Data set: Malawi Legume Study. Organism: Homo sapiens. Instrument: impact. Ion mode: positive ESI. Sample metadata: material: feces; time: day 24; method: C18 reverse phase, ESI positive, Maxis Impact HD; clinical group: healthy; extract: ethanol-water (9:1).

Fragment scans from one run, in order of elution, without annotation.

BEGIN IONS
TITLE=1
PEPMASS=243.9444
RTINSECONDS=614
242.284 100
226.116 6
200.199 8
187.102 4
187.032 6
183.045 6
163.094 8
107.966 17
85.105 10
END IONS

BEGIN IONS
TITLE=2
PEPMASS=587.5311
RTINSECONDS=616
585.570 29
585.428 28
585.348 39
585.016 27
584.550 27
545.301 35
526.452 31
521.966 31
503.329 35
500.956 28
498.182 30
388.957 27
367.029 40
353.934 27
298.064 33
245.103 33
226.951 76
216.920 100
197.804 29
158.962 39
147.001 29
90.974 41
END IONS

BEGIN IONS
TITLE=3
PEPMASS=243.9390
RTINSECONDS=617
242.286 100
184.982 4
179.988 4
175.031 5
174.916 5
151.984 4
139.097 6
124.088 6
118.969 5
107.968 15
85.098 5
END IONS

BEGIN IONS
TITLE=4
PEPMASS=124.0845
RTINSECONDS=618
124.087 100
107.057 1
84.064 1
83.059 3
81.057 1
END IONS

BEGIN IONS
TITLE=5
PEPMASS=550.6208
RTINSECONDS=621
548.383 17
509.839 18
484.954 20
399.930 17
387.021 15
371.301 23
344.221 15
330.033 24
311.921 16
300.930 22
298.347 100
296.346 22
296.302 17
270.321 15
226.955 64
216.925 19
158.975 30
156.947 18
120.988 20
117.953 17
107.964 27
80.951 20
END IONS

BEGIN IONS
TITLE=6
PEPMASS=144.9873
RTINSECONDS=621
131.961 11
123.964 6
121.966 100
103.959 2
END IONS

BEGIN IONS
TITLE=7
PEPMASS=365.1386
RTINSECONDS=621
365.141 51
363.227 9
319.050 8
318.873 6
299.116 5
297.107 4
296.978 7
279.075 6
231.094 4
231.037 4
227.955 7
226.952 100
226.908 5
223.187 4
184.889 9
158.963 93
158.045 10
91.981 4
91.063 4
90.977 89
END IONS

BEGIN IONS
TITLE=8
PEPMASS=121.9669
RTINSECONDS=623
121.966 100
95.085 5
END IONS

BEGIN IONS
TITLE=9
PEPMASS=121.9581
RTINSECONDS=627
80.942 100
END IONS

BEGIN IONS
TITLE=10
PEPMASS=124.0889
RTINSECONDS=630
124.087 100
83.061 2
END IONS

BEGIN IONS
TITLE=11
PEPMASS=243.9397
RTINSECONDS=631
242.282 100
242.231 10
229.123 7
175.954 9
175.033 7
85.102 13
END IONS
